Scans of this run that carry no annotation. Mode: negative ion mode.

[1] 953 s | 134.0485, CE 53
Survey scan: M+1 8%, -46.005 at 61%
strong (>30%): 134.0489 107.0375
medium (5-30%): 89.5853 56.5793

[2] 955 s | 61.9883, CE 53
strong (>30%): 61.9883

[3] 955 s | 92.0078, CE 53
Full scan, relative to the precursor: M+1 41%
strong (>30%): 79.8484 86.1926 70.7368 61.3749 69.7351 57.7597

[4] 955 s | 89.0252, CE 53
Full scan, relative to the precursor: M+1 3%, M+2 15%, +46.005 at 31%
strong (>30%): 89.0251
weak (<5%): 87.0095 71.0141 53.9113 51.0218 56.0607

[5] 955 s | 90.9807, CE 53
strong (>30%): 82.1514 77.6216 65.8808 59.8407 54.5772 80.5541 70.9472 57.5654 51.0417

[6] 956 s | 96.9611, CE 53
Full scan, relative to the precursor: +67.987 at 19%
strong (>30%): 96.9611 78.9595 79.9578
medium (5-30%): 91.9905
weak (<5%): 82.9864 94.9722 70.0906

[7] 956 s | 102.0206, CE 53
strong (>30%): 84.1427 86.5032 73.7257 54.3748

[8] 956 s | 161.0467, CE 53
strong (>30%): 104.9880 80.0757 91.9011 54.9290

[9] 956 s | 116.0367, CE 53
strong (>30%): 91.9905 92.4011 110.6458

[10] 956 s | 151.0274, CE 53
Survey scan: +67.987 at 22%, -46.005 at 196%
strong (>30%): 151.0278 91.9921 108.0219

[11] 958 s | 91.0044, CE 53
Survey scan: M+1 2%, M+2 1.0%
strong (>30%): 76.0584 81.9062 64.9764 67.0385 64.8840 88.0406 62.0751 61.9543 50.0000 56.9893 55.9670 52.9199 56.0541

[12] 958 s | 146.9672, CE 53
strong (>30%): 61.9884

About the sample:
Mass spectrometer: Thermo Q Exactive Orbitrap
Preparation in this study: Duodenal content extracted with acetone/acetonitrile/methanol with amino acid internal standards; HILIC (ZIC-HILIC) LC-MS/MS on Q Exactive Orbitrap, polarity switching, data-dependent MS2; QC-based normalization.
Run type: pooled QC
Sample: chromatography: HILIC; Merck SeQuant ZIC-HILIC (150 x 2.1 mm, 5 µm); treatment group: Quality Control; sample source: Quality Control; material: Duodenum
Title: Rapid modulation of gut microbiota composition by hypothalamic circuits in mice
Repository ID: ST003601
